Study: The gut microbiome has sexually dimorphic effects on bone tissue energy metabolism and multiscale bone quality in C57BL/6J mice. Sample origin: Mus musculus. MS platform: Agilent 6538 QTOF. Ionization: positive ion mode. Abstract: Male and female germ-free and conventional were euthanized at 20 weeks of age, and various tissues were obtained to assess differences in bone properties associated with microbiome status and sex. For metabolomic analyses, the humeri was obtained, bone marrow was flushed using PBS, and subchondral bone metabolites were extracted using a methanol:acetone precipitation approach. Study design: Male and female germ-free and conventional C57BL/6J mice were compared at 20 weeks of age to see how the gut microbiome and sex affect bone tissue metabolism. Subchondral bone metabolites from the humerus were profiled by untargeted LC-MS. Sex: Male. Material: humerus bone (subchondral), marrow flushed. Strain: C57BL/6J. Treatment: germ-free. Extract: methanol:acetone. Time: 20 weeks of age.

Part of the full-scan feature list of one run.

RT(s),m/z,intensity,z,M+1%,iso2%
205,620.402,3.5e4,2,67,-
205,200.945,1.8e4,-,-,-
205,447.894,9.1e3,-,-,-
205,719.843,7.0e3,-,-,-
205,617.927,6.5e3,-,-,-
206,564.341,1.5e4,-,-,-
206,552.801,1.1e4,-,-,-
206,693.843,6.2e3,-,-,-
207,628.895,1.1e4,-,-,-
207,583.873,7.5e3,-,-,-
207,107.070,6.6e3,-,-,-
207,595.850,6.0e3,-,-,-
207,718.835,5.9e3,-,-,-
209,120.097,2.4e4,-,-,-
209,606.389,1.8e4,2,62,-
209,567.336,1.4e4,-,-,-
209,336.918,1.1e4,-,-,-
209,472.898,9.4e3,-,-,-
209,634.865,8.6e3,-,-,-
209,787.831,6.6e3,-,-,-
210,702.850,1.0e4,-,-,-
210,596.835,7.6e3,-,-,-
210,786.826,6.6e3,-,-,-
210,217.097,6.3e3,-,-,-
211,451.212,5.4e4,-,-,-
211,676.854,9.6e3,-,-,-
211,838.824,8.8e3,-,-,-
211,625.854,7.9e3,-,-,-
211,854.814,6.9e3,-,-,-
211,467.182,6.8e3,-,-,-
211,855.818,6.6e3,-,-,-
213,430.908,2.0e4,-,-,-
213,200.950,2.0e4,-,-,-
213,452.210,1.2e4,-,-,-
213,404.912,1.2e4,-,-,-
213,770.841,9.4e3,-,-,-
214,362.924,1.8e4,-,-,-
214,540.878,1.3e4,-,-,-
214,572.325,6.3e3,-,-,-
216,564.349,2.3e4,2,46,-
